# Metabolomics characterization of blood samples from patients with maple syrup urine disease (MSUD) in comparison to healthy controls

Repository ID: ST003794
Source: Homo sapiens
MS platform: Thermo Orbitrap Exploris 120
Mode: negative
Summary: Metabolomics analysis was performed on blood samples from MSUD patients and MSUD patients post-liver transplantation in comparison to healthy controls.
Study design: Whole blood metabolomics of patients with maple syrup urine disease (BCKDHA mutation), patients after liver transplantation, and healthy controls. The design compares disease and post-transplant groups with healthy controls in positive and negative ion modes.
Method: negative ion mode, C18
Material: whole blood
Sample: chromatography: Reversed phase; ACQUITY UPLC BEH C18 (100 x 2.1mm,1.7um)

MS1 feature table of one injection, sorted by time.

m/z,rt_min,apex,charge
164.9530,0.77,1.1e6,-
426.0357,0.77,7.2e5,-
364.0350,0.77,3.5e5,-
403.9869,0.77,2.9e5,-
148.0429,0.78,2.9e6,-
386.0168,0.78,1.1e6,-
363.0345,0.78,5.7e5,-
404.0531,0.78,5.2e5,-
154.8799,0.78,3.1e5,-
448.0174,0.79,5.5e5,-
388.0135,0.79,3.6e5,-
345.1414,0.79,3.5e5,-
134.8938,0.80,3.4e6,-
150.8858,0.80,7.4e5,-
272.8426,0.80,3.6e5,-
157.0110,0.81,3.0e6,1
173.0924,0.81,9.6e5,-
191.0191,0.82,8.6e5,-
662.1010,0.83,1.3e6,1
211.0008,0.83,7.5e5,-
760.0776,0.83,4.9e5,1
720.0598,0.84,5.7e5,-
118.0499,0.84,7.0e5,-
698.0779,0.84,4.3e5,-
112.9846,0.85,2.5e6,-
80.9738,0.86,3.7e6,-
247.0448,0.86,6.3e5,-
172.9850,0.86,4.8e5,-
201.9674,0.86,3.9e5,-
290.0364,0.86,3.8e5,-
252.9454,0.86,6.8e5,-
290.9194,0.86,4.0e5,-
102.9557,0.87,2.4e6,-
185.9933,0.87,1.8e6,-
288.9222,0.87,1.4e6,-
304.8960,0.87,5.6e5,-
226.0119,0.87,4.3e5,-
244.1301,0.87,3.8e5,-
164.0112,0.87,3.6e5,-
92.0243,0.88,3.2e6,-
136.0274,0.88,1.4e6,-
194.9863,0.88,7.0e5,-
247.9940,0.88,5.4e5,-
305.0033,0.88,4.3e5,-
192.9892,0.89,2.2e6,-
286.9251,0.89,1.3e6,-
250.9481,0.89,9.5e5,-
233.0078,0.89,6.3e5,-
312.9487,0.89,5.7e5,-
302.8988,0.89,5.4e5,-
254.9900,0.89,4.1e5,-
268.9195,0.89,3.8e5,-
203.0181,0.89,7.7e5,-
187.9904,0.89,6.1e5,-
266.9223,0.89,5.8e5,-
208.9633,0.89,5.0e5,-
372.1045,0.89,4.4e5,-
189.9882,0.89,3.0e5,-
181.0361,0.89,2.9e5,-
112.9846,0.90,3.3e6,-
160.0607,0.91,3.9e5,-
151.0178,0.91,3.0e5,-
228.0639,0.92,1.5e6,-
80.9738,0.94,3.2e6,-
333.0937,0.94,3.1e6,1
90.0267,0.94,3.0e6,-
172.9616,0.94,3.4e5,-
91.0184,0.94,6.1e5,-
110.0237,0.95,1.5e6,-
248.0538,0.95,7.6e5,-
217.1189,0.97,4.9e5,-
102.9558,0.97,3.9e6,-
108.0193,0.97,1.3e6,-
112.8949,0.97,4.0e5,-
188.0558,0.97,3.8e5,-
152.0225,0.98,1.2e6,-
249.0029,0.99,7.0e5,-
270.9849,0.99,6.4e5,-
210.9814,0.99,5.7e5,-
130.0500,0.99,3.2e6,-
219.0131,0.99,4.4e5,-
270.8455,0.99,3.9e5,-
301.0206,0.99,3.1e5,-
80.9738,1.00,3.4e6,-
361.0886,1.00,5.9e5,-
188.9992,1.00,4.3e5,-
132.9453,1.00,2.9e6,-
377.0335,1.00,4.3e5,-
174.9772,1.00,9.1e5,-
104.0342,1.01,9.5e5,-
73.0284,1.01,8.1e5,-
154.9179,1.01,5.5e5,-
99.0077,1.01,5.0e5,-
96.9517,1.01,7.9e5,-
346.9913,1.01,3.3e5,-
289.0677,1.02,2.9e6,1
152.0343,1.02,5.1e5,-
96.9651,1.02,4.5e5,-
140.0344,1.02,3.8e5,-
311.0496,1.02,3.1e5,-
341.0388,1.02,3.5e6,-
200.0558,1.02,7.0e5,-
80.9738,1.03,3.7e6,-
306.0581,1.03,8.4e5,-
96.9722,1.03,3.8e5,-
176.9743,1.03,3.6e5,-
110.0237,1.04,3.0e6,-
132.0293,1.04,2.8e6,-
236.9779,1.04,6.1e5,-
440.0214,1.04,4.4e5,-
302.0516,1.04,3.6e6,-
342.0438,1.04,3.5e6,1
462.0032,1.04,4.0e5,-
477.9767,1.04,3.1e5,-
360.1410,1.04,3.0e5,-
352.8609,1.04,3.0e5,-
130.0500,1.05,3.8e6,-
240.0511,1.05,1.7e6,1
136.8907,1.05,1.6e6,-
358.0179,1.05,1.2e6,1
199.0718,1.05,3.9e5,-
96.9648,1.05,3.7e5,-
415.9765,1.05,3.6e5,-
255.9962,1.05,5.9e5,-
217.0826,1.05,4.6e5,-
315.9990,1.05,4.1e5,-
313.9548,1.05,3.3e5,-
284.0410,1.05,3.1e5,-
300.0253,1.06,8.2e5,-
216.0429,1.06,5.3e5,-
311.9577,1.06,3.8e5,-
200.9207,1.06,3.2e5,-
238.0250,1.06,2.1e6,1
253.9991,1.06,1.3e6,-
321.0493,1.06,9.1e5,1
117.9276,1.06,7.3e5,-
245.1141,1.06,3.8e5,-
147.0484,1.06,3.7e5,-
314.9052,1.06,3.3e5,-
295.9837,1.06,3.2e5,-
303.0832,1.07,2.4e6,-
285.0727,1.07,8.0e5,-
325.0651,1.07,5.2e5,-
218.0665,1.07,3.0e5,-
88.0393,1.07,1.6e6,-
96.9648,1.07,3.7e5,-
205.8392,1.08,4.5e5,-
207.8363,1.08,4.3e5,-
135.8938,1.08,6.7e5,-
258.1458,1.08,3.6e5,-
304.0866,1.08,3.5e5,-
96.9723,1.08,3.3e5,-
157.8621,1.09,4.9e5,-
155.8648,1.09,1.0e6,-
140.9171,1.09,8.8e5,-
197.8074,1.10,2.1e6,-
195.8103,1.10,1.8e6,-
153.8677,1.10,1.3e6,-
231.1347,1.10,3.9e5,-
170.8325,1.10,4.4e5,-
199.8045,1.11,9.8e5,-
158.8459,1.11,3.6e5,-
168.8355,1.11,3.6e5,-
300.0488,1.11,3.1e5,-
108.9009,1.11,3.3e6,-
164.8353,1.11,1.7e6,-
231.0983,1.11,4.4e5,-
290.9287,1.11,3.4e5,-
148.9488,1.12,8.2e5,-
89.0263,1.12,5.0e5,-
224.0097,1.12,4.0e5,-
284.7748,1.12,3.2e5,-
80.9738,1.12,3.1e6,-
226.0069,1.12,3.1e5,-
138.9200,1.13,9.9e5,1
89.0076,1.13,1.1e6,-
119.9460,1.13,8.2e5,-
234.0386,1.15,4.8e5,-
89.0391,1.15,1.1e6,-
119.9460,1.16,8.1e5,-
96.9862,1.17,5.3e5,-
115.0198,1.17,3.9e5,-
89.0384,1.17,1.1e6,-
198.0742,1.17,9.3e5,-
89.0201,1.18,4.9e5,-
166.8598,1.18,3.1e5,-
188.0453,1.18,5.5e5,-
104.9528,1.20,1.6e6,-
89.0076,1.20,1.2e6,-
333.0938,1.20,1.4e6,1
89.0266,1.20,4.6e5,-
222.9154,1.20,3.1e5,-
172.9850,1.21,4.1e5,-
157.0110,1.21,3.1e6,1
128.9586,1.21,1.6e6,-
174.0013,1.21,1.0e6,-
242.1007,1.21,9.0e5,1
170.9435,1.21,3.5e5,-
90.0266,1.22,2.2e6,-
148.9792,1.22,1.6e6,-
180.9724,1.22,3.0e5,-
104.9528,1.23,1.8e6,-
118.9297,1.23,1.1e6,-
89.0079,1.24,1.0e6,-
132.0293,1.25,1.4e6,-
120.9267,1.26,4.0e5,-
186.0449,1.26,3.7e5,-
164.9564,1.26,1.9e6,-
131.0452,1.27,1.5e6,-
108.9009,1.27,2.9e6,-
187.0413,1.27,1.3e6,-
189.0042,1.27,3.3e5,-
89.0391,1.28,1.0e6,-
171.9462,1.28,9.3e5,-
132.9453,1.28,1.9e6,-
132.0292,1.29,1.7e6,-
89.0388,1.29,9.5e5,-
243.9679,1.29,6.5e5,-
180.9303,1.29,4.9e5,-
89.0085,1.30,9.1e5,-
89.0201,1.30,3.7e5,-
90.0267,1.31,2.0e6,-
132.0292,1.31,1.7e6,1
89.0387,1.31,9.5e5,-
108.9009,1.32,2.9e6,-
132.9453,1.32,2.2e6,-
145.0610,1.33,1.1e6,-
200.0558,1.33,4.4e5,-
382.9904,1.35,9.5e5,-
274.1409,1.35,9.1e5,-
142.0501,1.35,7.3e5,-
386.1000,1.35,3.6e5,-
317.0985,1.35,3.5e5,-
199.0718,1.35,3.1e5,-
187.1081,1.35,3.8e6,1
211.0008,1.35,3.0e6,1
387.0323,1.35,2.9e6,1
341.0057,1.35,2.3e6,1
535.1532,1.35,2.2e6,1
268.0703,1.35,2.0e6,-
364.1181,1.35,1.9e6,1
557.1351,1.35,1.6e6,1
201.1239,1.35,1.3e6,-
201.0875,1.35,1.3e6,-
571.1299,1.35,1.2e6,-
359.1570,1.35,1.1e6,1
263.0706,1.35,1.1e6,-
259.1297,1.35,1.1e6,-
384.0321,1.35,1.1e6,-
628.0700,1.35,1.0e6,1
651.0961,1.35,8.9e5,-
615.0940,1.35,8.2e5,-
278.1143,1.35,7.5e5,-
288.1201,1.35,7.5e5,-
302.1354,1.35,7.3e5,-
404.0138,1.35,7.3e5,-
630.1307,1.35,7.2e5,-
373.1723,1.35,6.9e5,-
331.1618,1.35,6.7e5,-
403.0066,1.35,6.6e5,-
351.0345,1.35,6.2e5,-
288.1566,1.35,6.2e5,-
125.0346,1.35,5.9e5,-
398.9641,1.35,5.8e5,-
330.0688,1.35,5.7e5,-
667.0910,1.35,5.6e5,-
573.1075,1.35,5.5e5,-
92.0243,1.35,5.4e5,-
244.1298,1.35,5.3e5,-
316.1512,1.35,5.3e5,-
161.0447,1.35,5.2e5,-
384.9873,1.35,5.1e5,-
633.1303,1.35,5.1e5,-
301.1515,1.35,5.1e5,-
614.1361,1.35,5.0e5,-
320.0508,1.35,4.9e5,-
135.8938,1.35,4.4e5,-
400.9614,1.35,4.4e5,1
444.0323,1.35,4.3e5,-
345.1775,1.35,4.1e5,-
360.1409,1.35,4.0e5,-
408.1523,1.35,4.0e5,-
330.1668,1.35,3.9e5,-
593.1127,1.35,3.8e5,-
160.0430,1.35,3.6e5,-
460.9644,1.35,3.6e5,-
223.0851,1.35,3.6e5,-
548.1023,1.35,3.5e5,-
388.1835,1.35,3.4e5,-
482.0084,1.35,3.3e5,-
173.0448,1.35,3.3e5,-
636.1180,1.35,3.3e5,-
406.0110,1.35,3.2e5,-
263.0439,1.35,3.1e5,-
150.0413,1.35,3.0e5,-
313.0789,1.35,3.0e5,-
420.0090,1.35,3.0e5,-
302.0660,1.35,3.0e5,-
335.0607,1.36,2.9e6,1
136.8907,1.36,1.1e6,-
318.0608,1.36,8.5e5,-
332.1460,1.36,7.9e5,-
237.0878,1.36,6.4e5,-
379.0868,1.36,6.3e5,-
357.1050,1.36,5.5e5,-
245.0599,1.36,4.6e5,-
631.0679,1.36,4.2e5,1
304.1512,1.36,4.2e5,-
319.1076,1.36,4.0e5,-
466.0138,1.36,3.7e5,-
376.9826,1.36,3.6e5,-
417.1625,1.36,3.5e5,-
380.0610,1.36,3.4e5,-
460.0274,1.36,3.3e5,-
400.0063,1.36,3.3e5,-
80.9738,1.36,3.7e6,-
134.8937,1.36,3.6e6,-
393.0192,1.36,3.3e5,-
427.9145,1.36,3.2e5,-
391.9382,1.37,3.6e5,-
444.9907,1.37,3.5e5,-
251.0783,1.38,7.7e5,-
197.8074,1.39,2.5e6,-
462.0663,1.39,2.0e6,1
199.8044,1.39,1.2e6,-
230.5294,1.39,3.1e5,-
153.8677,1.40,8.2e5,-
155.8647,1.40,6.0e5,-
90.9872,1.40,5.5e5,-
484.0481,1.40,4.7e5,-
232.9020,1.40,4.2e5,-
195.8103,1.40,1.9e6,-
266.9965,1.40,4.8e5,-
80.9738,1.41,3.1e6,-
91.0183,1.41,6.2e5,-
257.0778,1.41,4.4e5,-
293.0546,1.41,1.1e6,1
131.0340,1.42,1.3e6,-
115.0390,1.42,3.7e5,-
266.9907,1.42,3.7e5,-
108.9009,1.43,2.6e6,-
132.8669,1.43,4.9e5,-
257.8189,1.43,2.9e5,-
131.0340,1.44,1.7e6,1
205.8392,1.44,9.1e5,-
207.8363,1.45,9.5e5,-
120.9267,1.45,4.4e5,-
251.1036,1.45,3.0e5,-
134.8641,1.46,3.4e5,-
150.8858,1.46,4.3e5,-
128.9586,1.47,1.3e6,-
128.0343,1.47,1.4e6,-
104.9528,1.47,1.5e6,-
158.9777,1.47,1.1e6,-
89.0083,1.49,8.6e5,-
108.9009,1.49,2.5e6,-
187.0413,1.49,1.6e6,1
128.9586,1.49,1.3e6,-
89.0383,1.49,8.6e5,-
152.8828,1.49,4.6e5,-
186.0449,1.49,3.6e5,-
201.0375,1.50,1.3e6,-
89.0071,1.50,7.9e5,-
96.9501,1.50,4.0e5,-
628.0551,1.50,3.2e5,-
174.0013,1.50,5.3e5,-
89.0390,1.51,9.2e5,-
162.9562,1.51,8.0e5,-
91.0184,1.51,6.1e5,-
96.9863,1.51,4.7e5,-
148.9792,1.52,1.4e6,-
82.9708,1.52,1.1e6,-
158.9778,1.52,1.2e6,-
89.0201,1.53,3.5e5,-
89.0248,1.55,7.4e5,-
89.0200,1.55,3.8e5,-
89.0080,1.55,9.6e5,-
96.9512,1.55,4.5e5,-
255.8221,1.56,3.0e5,-
80.9738,1.56,2.5e6,-
157.0110,1.56,2.1e6,-
215.8859,1.56,5.2e5,-
157.8621,1.57,6.4e5,-
215.8680,1.57,3.7e5,-
89.0387,1.57,1.0e6,-
99.9247,1.57,5.7e5,-
158.9777,1.58,1.4e6,-
164.8353,1.58,1.4e6,-
213.8888,1.58,7.5e5,-
243.9679,1.58,7.5e5,-
96.9861,1.58,4.3e5,-
158.8459,1.58,3.3e5,-
163.8393,1.58,2.9e5,-
90.0267,1.58,2.2e6,-
343.0237,1.59,3.4e5,-
159.8593,1.60,4.1e5,-
171.9462,1.60,9.8e5,-
146.9696,1.60,3.8e5,-
341.0267,1.61,9.6e5,-
170.8325,1.61,4.4e5,-
